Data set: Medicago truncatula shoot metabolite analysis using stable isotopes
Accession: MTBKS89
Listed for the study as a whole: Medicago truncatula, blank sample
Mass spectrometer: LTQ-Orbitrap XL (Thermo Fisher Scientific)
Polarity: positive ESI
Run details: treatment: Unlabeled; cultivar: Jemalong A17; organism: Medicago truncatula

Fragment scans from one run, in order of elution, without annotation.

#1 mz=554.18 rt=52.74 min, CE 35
# VERY STRONG (50-100%)
371.05 / 509.35 / 535.36 / 537.31
# STRONG (20-50%)
491.34 / 508.48 / 518.97 / 536.51
# MEDIUM (5-20%)
264.29 / 327.43 / 355.16 / 455.07 / 473.41 / 475.47 / 493.26 / 494.33 / 495.41 / 507.49

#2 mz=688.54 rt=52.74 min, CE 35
# VERY STRONG (50-100%)
526.43
# MEDIUM (5-20%)
508.51
# WEAK (0-5%)
669.61 / 670.58

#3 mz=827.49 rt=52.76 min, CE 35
# VERY STRONG (50-100%)
519.40
# STRONG (20-50%)
520.42 / 549.44
# MEDIUM (5-20%)
550.43

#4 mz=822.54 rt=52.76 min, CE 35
# VERY STRONG (50-100%)
625.52 / 711.55 / 804.56
# STRONG (20-50%)
565.55 / 776.55 / 803.67
# MEDIUM (5-20%)
309.20 / 497.40 / 610.41 / 673.83 / 695.69 / 715.88 / 758.13 / 759.66 / 763.47 / 769.88 / 785.57 / 787.46

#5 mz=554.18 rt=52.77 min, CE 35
# VERY STRONG (50-100%)
371.08 / 535.52 / 536.64 / 537.42
# STRONG (20-50%)
327.24 / 491.52 / 509.46
# MEDIUM (5-20%)
221.21 / 276.00 / 295.27 / 307.28 / 341.24 / 355.19 / 473.56 / 490.81 / 495.66 / 508.46 / 518.66

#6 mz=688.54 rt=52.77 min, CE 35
# VERY STRONG (50-100%)
526.38
# WEAK (0-5%)
508.66 / 669.89

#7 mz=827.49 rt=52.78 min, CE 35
# VERY STRONG (50-100%)
519.44 / 549.37
# STRONG (20-50%)
520.44 / 550.34
# WEAK (0-5%)
331.33

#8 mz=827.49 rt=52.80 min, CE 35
# VERY STRONG (50-100%)
519.42 / 549.32
# STRONG (20-50%)
520.41 / 550.36
# MEDIUM (5-20%)
331.26

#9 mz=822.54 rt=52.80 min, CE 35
# VERY STRONG (50-100%)
711.52 / 804.60
# STRONG (20-50%)
497.33 / 539.39 / 565.36 / 578.17 / 739.59 / 759.13 / 762.92 / 777.70 / 786.42 / 787.32 / 803.50
# MEDIUM (5-20%)
673.66 / 707.59 / 735.72 / 776.79 / 805.44

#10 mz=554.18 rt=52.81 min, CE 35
# VERY STRONG (50-100%)
371.05 / 509.50 / 535.46 / 536.41 / 537.28
# STRONG (20-50%)
327.27 / 473.52 / 508.85
# MEDIUM (5-20%)
277.25 / 308.83 / 351.33 / 355.30 / 409.35 / 490.92 / 491.55 / 494.18 / 507.35 / 519.19

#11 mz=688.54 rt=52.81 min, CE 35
# VERY STRONG (50-100%)
526.39
# MEDIUM (5-20%)
669.70 / 670.64
# WEAK (0-5%)
508.65

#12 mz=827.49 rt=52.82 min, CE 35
# VERY STRONG (50-100%)
519.39 / 549.39
# STRONG (20-50%)
550.38
# MEDIUM (5-20%)
520.40

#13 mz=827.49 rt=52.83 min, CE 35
# VERY STRONG (50-100%)
519.41 / 549.39
# STRONG (20-50%)
550.48
# MEDIUM (5-20%)
520.37

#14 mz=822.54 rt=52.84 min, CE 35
# VERY STRONG (50-100%)
711.43 / 803.53 / 804.59
# STRONG (20-50%)
487.40 / 611.40 / 625.65 / 647.69 / 654.60 / 758.40 / 776.69 / 805.34
# MEDIUM (5-20%)
335.62 / 537.74 / 565.43 / 713.60 / 741.09 / 760.79 / 787.31

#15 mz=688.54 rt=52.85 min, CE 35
# VERY STRONG (50-100%)
526.45
# MEDIUM (5-20%)
508.63 / 670.40

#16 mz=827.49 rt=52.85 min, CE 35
# VERY STRONG (50-100%)
519.41 / 549.35
# STRONG (20-50%)
520.43 / 550.34

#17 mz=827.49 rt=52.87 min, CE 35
# VERY STRONG (50-100%)
519.40 / 549.38
# STRONG (20-50%)
550.35
# MEDIUM (5-20%)
520.41

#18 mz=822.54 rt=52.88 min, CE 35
# VERY STRONG (50-100%)
711.55 / 759.61 / 804.18 / 805.06
# STRONG (20-50%)
565.06 / 604.48 / 609.31 / 611.26 / 619.48 / 691.57 / 696.10 / 708.50 / 758.96 / 776.78 / 787.49 / 799.80
# MEDIUM (5-20%)
534.37 / 647.71

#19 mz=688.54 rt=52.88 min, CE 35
# VERY STRONG (50-100%)
526.53
# MEDIUM (5-20%)
508.62 / 670.52
# WEAK (0-5%)
669.68

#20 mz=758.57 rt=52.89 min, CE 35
# VERY STRONG (50-100%)
600.49 / 739.53 / 740.74
# STRONG (20-50%)
496.35 / 502.28 / 599.42 / 601.54 / 660.56 / 669.45 / 695.64 / 697.61 / 700.64
# MEDIUM (5-20%)
281.24 / 461.58 / 503.55 / 694.87 / 698.74 / 711.52

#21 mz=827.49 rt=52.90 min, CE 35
# VERY STRONG (50-100%)
519.39 / 549.38
# STRONG (20-50%)
520.42 / 550.37

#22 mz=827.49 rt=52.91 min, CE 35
# VERY STRONG (50-100%)
519.44 / 549.38
# STRONG (20-50%)
550.34
# MEDIUM (5-20%)
520.48

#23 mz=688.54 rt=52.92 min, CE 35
# VERY STRONG (50-100%)
526.39
# MEDIUM (5-20%)
508.73 / 670.60

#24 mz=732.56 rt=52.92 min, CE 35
# VERY STRONG (50-100%)
570.55
# STRONG (20-50%)
569.82
# MEDIUM (5-20%)
521.44 / 552.49 / 668.36 / 669.29 / 687.40 / 713.56 / 714.46
# WEAK (0-5%)
453.24 / 619.48 / 651.43 / 671.70

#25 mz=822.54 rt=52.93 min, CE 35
# VERY STRONG (50-100%)
711.54 / 762.52
# STRONG (20-50%)
281.22 / 405.75 / 503.69 / 550.55 / 567.24 / 617.48 / 625.67 / 657.04 / 674.46 / 697.47 / 741.07 / 759.71 / 777.91 / 786.57 / 804.42 / 805.68

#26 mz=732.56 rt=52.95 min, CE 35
# VERY STRONG (50-100%)
570.41

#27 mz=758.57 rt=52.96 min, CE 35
# VERY STRONG (50-100%)
600.60 / 739.75
# STRONG (20-50%)
502.26 / 599.81 / 601.58 / 670.74 / 695.45 / 697.21 / 697.93 / 711.73 / 713.45 / 740.66 / 741.51
# MEDIUM (5-20%)
379.63 / 475.40 / 501.42 / 712.58 / 714.51

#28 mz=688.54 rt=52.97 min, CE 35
# VERY STRONG (50-100%)
526.37
# MEDIUM (5-20%)
508.75 / 590.66 / 670.64

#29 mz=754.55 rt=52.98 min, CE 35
# VERY STRONG (50-100%)
500.44
# STRONG (20-50%)
574.62 / 592.62 / 736.66
# MEDIUM (5-20%)
482.43 / 501.45 / 510.46 / 528.47 / 575.65 / 593.72 / 735.84
# WEAK (0-5%)
669.64 / 737.85

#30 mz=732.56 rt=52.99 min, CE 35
# VERY STRONG (50-100%)
570.42

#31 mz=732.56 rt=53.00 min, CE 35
# VERY STRONG (50-100%)
570.42
# STRONG (20-50%)
521.36 / 571.53 / 621.59
# MEDIUM (5-20%)
453.35 / 620.97 / 669.37 / 687.04 / 715.51
# WEAK (0-5%)
552.61 / 651.37

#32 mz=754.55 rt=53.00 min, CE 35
# VERY STRONG (50-100%)
500.42
# STRONG (20-50%)
510.42 / 574.60 / 592.62 / 736.70
# MEDIUM (5-20%)
467.43 / 482.54 / 501.56 / 528.46 / 575.74
# WEAK (0-5%)
305.41 / 593.66 / 669.59

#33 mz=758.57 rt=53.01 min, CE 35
# VERY STRONG (50-100%)
600.57 / 601.60 / 739.64 / 740.62
# STRONG (20-50%)
502.38 / 599.91 / 645.68 / 695.64 / 697.31 / 741.68
# MEDIUM (5-20%)
496.46 / 501.42 / 503.60 / 670.10 / 694.74 / 698.30 / 701.02 / 711.83

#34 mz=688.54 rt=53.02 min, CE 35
# VERY STRONG (50-100%)
526.37
# MEDIUM (5-20%)
335.36 / 391.34 / 508.54 / 630.48 / 669.72 / 670.63
# WEAK (0-5%)
643.12

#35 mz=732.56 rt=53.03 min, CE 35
# VERY STRONG (50-100%)
570.46

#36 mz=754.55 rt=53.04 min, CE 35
# VERY STRONG (50-100%)
500.39 / 574.57
# STRONG (20-50%)
592.66 / 736.70
# MEDIUM (5-20%)
305.35 / 467.44 / 501.45 / 510.40 / 511.71 / 528.47 / 575.66 / 593.68 / 669.49 / 737.85
# WEAK (0-5%)
529.50 / 736.08

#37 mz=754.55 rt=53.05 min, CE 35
# VERY STRONG (50-100%)
500.39
# STRONG (20-50%)
501.40 / 510.40 / 574.58 / 592.59 / 736.62
# MEDIUM (5-20%)
467.49 / 482.39 / 511.51 / 528.48 / 575.66 / 593.59 / 737.57
# WEAK (0-5%)
305.36 / 475.39

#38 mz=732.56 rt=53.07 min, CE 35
# VERY STRONG (50-100%)
570.39

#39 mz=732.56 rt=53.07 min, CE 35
# VERY STRONG (50-100%)
570.51
# STRONG (20-50%)
571.51 / 621.73
# MEDIUM (5-20%)
453.37 / 521.53 / 621.11 / 715.42
# WEAK (0-5%)
669.39

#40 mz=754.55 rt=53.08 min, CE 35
# VERY STRONG (50-100%)
500.41 / 574.55
# STRONG (20-50%)
592.56 / 736.61
# MEDIUM (5-20%)
482.45 / 501.57 / 510.43 / 528.44 / 575.59 / 593.58 / 737.66
# WEAK (0-5%)
467.54

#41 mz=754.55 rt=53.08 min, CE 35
# VERY STRONG (50-100%)
500.45 / 574.60
# STRONG (20-50%)
501.45 / 510.50 / 592.59 / 736.59
# MEDIUM (5-20%)
305.29 / 467.48 / 482.36 / 528.45 / 529.48 / 575.68 / 593.55 / 737.67
# WEAK (0-5%)
511.55

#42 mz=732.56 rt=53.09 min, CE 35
# VERY STRONG (50-100%)
571.41 / 572.47 / 622.57
# STRONG (20-50%)
570.53 / 621.52
# MEDIUM (5-20%)
453.44 / 454.33 / 513.03 / 521.41 / 522.48 / 635.61 / 653.95 / 671.49 / 674.02 / 688.59 / 689.64 / 715.63 / 716.55

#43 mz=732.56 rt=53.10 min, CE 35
# VERY STRONG (50-100%)
570.43

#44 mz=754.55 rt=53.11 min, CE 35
# VERY STRONG (50-100%)
500.40 / 574.51
# STRONG (20-50%)
510.43 / 528.41 / 592.65 / 736.54
# MEDIUM (5-20%)
305.35 / 482.49 / 501.39 / 511.52 / 575.65 / 593.68 / 737.65

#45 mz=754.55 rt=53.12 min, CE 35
# VERY STRONG (50-100%)
500.45
# STRONG (20-50%)
501.45 / 574.62 / 592.60 / 736.59
# MEDIUM (5-20%)
305.34 / 482.40 / 510.45 / 511.53 / 528.46 / 575.62 / 593.68 / 737.67
# WEAK (0-5%)
467.50 / 529.44

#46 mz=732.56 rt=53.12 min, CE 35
# VERY STRONG (50-100%)
571.45 / 572.51 / 622.51
# STRONG (20-50%)
570.76 / 621.53
# MEDIUM (5-20%)
453.31 / 454.52 / 515.41 / 521.53 / 522.38 / 552.82 / 635.75 / 653.54 / 670.38 / 671.59 / 675.30 / 689.60 / 716.63

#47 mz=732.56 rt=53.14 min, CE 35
# VERY STRONG (50-100%)
570.38

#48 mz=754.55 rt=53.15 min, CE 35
# VERY STRONG (50-100%)
500.40
# STRONG (20-50%)
574.57 / 592.55 / 736.59
# MEDIUM (5-20%)
467.33 / 482.41 / 501.49 / 510.48 / 528.39 / 575.69 / 593.57 / 737.72

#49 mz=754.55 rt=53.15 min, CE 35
# VERY STRONG (50-100%)
500.45 / 574.58
# STRONG (20-50%)
501.49 / 510.43 / 592.61 / 736.67
# MEDIUM (5-20%)
305.34 / 467.37 / 528.50 / 575.62 / 593.57 / 737.69
# WEAK (0-5%)
482.48 / 511.47 / 529.51

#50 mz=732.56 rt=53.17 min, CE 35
# VERY STRONG (50-100%)
570.40

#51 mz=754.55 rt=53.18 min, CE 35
# VERY STRONG (50-100%)
500.39 / 574.56
# STRONG (20-50%)
510.45 / 592.61 / 736.53
# MEDIUM (5-20%)
305.40 / 467.46 / 501.53 / 528.47 / 575.68
# WEAK (0-5%)
482.49 / 737.60

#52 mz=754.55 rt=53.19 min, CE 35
# VERY STRONG (50-100%)
500.41
# STRONG (20-50%)
501.44 / 574.57 / 592.57 / 736.64
# MEDIUM (5-20%)
482.51 / 483.47 / 510.52 / 511.44 / 528.45 / 575.67 / 593.65 / 737.68
# WEAK (0-5%)
305.34 / 467.38

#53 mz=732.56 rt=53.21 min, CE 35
# VERY STRONG (50-100%)
570.40

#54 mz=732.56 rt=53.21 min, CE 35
# VERY STRONG (50-100%)
570.47
# MEDIUM (5-20%)
571.46 / 621.66
# WEAK (0-5%)
552.67

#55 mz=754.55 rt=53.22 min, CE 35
# VERY STRONG (50-100%)
500.42
# STRONG (20-50%)
574.54 / 592.69 / 736.55
# MEDIUM (5-20%)
501.53 / 510.44 / 528.55 / 575.50 / 737.60
# WEAK (0-5%)
482.44 / 483.51 / 593.61

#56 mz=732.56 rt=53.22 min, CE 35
# VERY STRONG (50-100%)
571.54 / 572.56
# STRONG (20-50%)
570.72 / 622.57 / 653.29 / 671.32
# MEDIUM (5-20%)
539.75 / 553.49 / 554.49 / 604.39 / 621.33 / 635.68 / 674.01 / 688.16 / 689.32 / 707.08 / 716.40
# WEAK (0-5%)
525.44

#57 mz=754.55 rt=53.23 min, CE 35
# VERY STRONG (50-100%)
500.45 / 574.60
# STRONG (20-50%)
501.52 / 510.40 / 575.66 / 592.64 / 736.59
# MEDIUM (5-20%)
482.42 / 528.39 / 593.75 / 737.65
# WEAK (0-5%)
305.35 / 467.36 / 511.36 / 529.47

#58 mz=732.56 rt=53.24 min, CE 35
# VERY STRONG (50-100%)
570.36

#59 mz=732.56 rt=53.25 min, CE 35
# VERY STRONG (50-100%)
570.43
# MEDIUM (5-20%)
571.57 / 621.59

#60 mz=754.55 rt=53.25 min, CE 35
# VERY STRONG (50-100%)
500.44 / 574.57
# STRONG (20-50%)
592.55 / 736.60
# MEDIUM (5-20%)
501.52 / 510.46 / 528.40 / 575.61
# WEAK (0-5%)
305.38 / 467.49 / 593.49 / 737.78

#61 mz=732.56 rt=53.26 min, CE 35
# VERY STRONG (50-100%)
571.48 / 572.48 / 622.57
# STRONG (20-50%)
570.56 / 689.60
# MEDIUM (5-20%)
511.39 / 539.41 / 553.83 / 554.67 / 563.19 / 600.72 / 621.52 / 635.73 / 652.72 / 670.60 / 671.58 / 715.52 / 716.55

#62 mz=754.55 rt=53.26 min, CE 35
# VERY STRONG (50-100%)
500.40 / 574.57
# STRONG (20-50%)
501.41 / 592.59 / 736.67
# MEDIUM (5-20%)
482.53 / 510.52 / 511.42 / 528.51 / 529.42 / 575.64 / 593.66 / 737.74
# WEAK (0-5%)
467.36

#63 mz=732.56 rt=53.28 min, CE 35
# VERY STRONG (50-100%)
570.41

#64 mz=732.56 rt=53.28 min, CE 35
# VERY STRONG (50-100%)
570.43
# MEDIUM (5-20%)
571.38
# WEAK (0-5%)
621.58

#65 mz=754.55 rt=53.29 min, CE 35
# VERY STRONG (50-100%)
500.41 / 574.59
# STRONG (20-50%)
592.67 / 736.53
# MEDIUM (5-20%)
482.41 / 501.42 / 510.47 / 528.46 / 575.58 / 737.63
# WEAK (0-5%)
467.47

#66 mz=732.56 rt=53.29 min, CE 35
# VERY STRONG (50-100%)
571.51 / 572.44
# STRONG (20-50%)
622.66
# MEDIUM (5-20%)
340.39 / 455.40 / 497.46 / 552.74 / 570.50 / 595.53 / 621.54 / 635.60 / 653.37 / 670.45 / 675.91 / 689.42 / 715.44 / 716.68
# WEAK (0-5%)
553.59

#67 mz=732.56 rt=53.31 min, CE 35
# VERY STRONG (50-100%)
570.40

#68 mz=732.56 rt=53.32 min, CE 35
# VERY STRONG (50-100%)
570.46
# MEDIUM (5-20%)
571.41
# WEAK (0-5%)
552.47 / 621.46

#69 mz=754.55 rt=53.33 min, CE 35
# VERY STRONG (50-100%)
500.43 / 574.57
# STRONG (20-50%)
510.41 / 592.58 / 736.70
# MEDIUM (5-20%)
467.50 / 501.53 / 528.52 / 575.53 / 737.86
# WEAK (0-5%)
305.31 / 593.62

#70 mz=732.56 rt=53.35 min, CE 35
# VERY STRONG (50-100%)
570.40

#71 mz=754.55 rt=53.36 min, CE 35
# VERY STRONG (50-100%)
500.39
# STRONG (20-50%)
574.54 / 592.53 / 736.60
# MEDIUM (5-20%)
467.35 / 501.52 / 510.43 / 528.33 / 575.58 / 593.72 / 737.68
# WEAK (0-5%)
305.35 / 482.44

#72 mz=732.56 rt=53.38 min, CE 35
# VERY STRONG (50-100%)
570.42

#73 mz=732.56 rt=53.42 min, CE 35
# VERY STRONG (50-100%)
570.37

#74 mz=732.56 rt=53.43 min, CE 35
# VERY STRONG (50-100%)
570.39
# MEDIUM (5-20%)
571.56
# WEAK (0-5%)
552.45 / 621.51
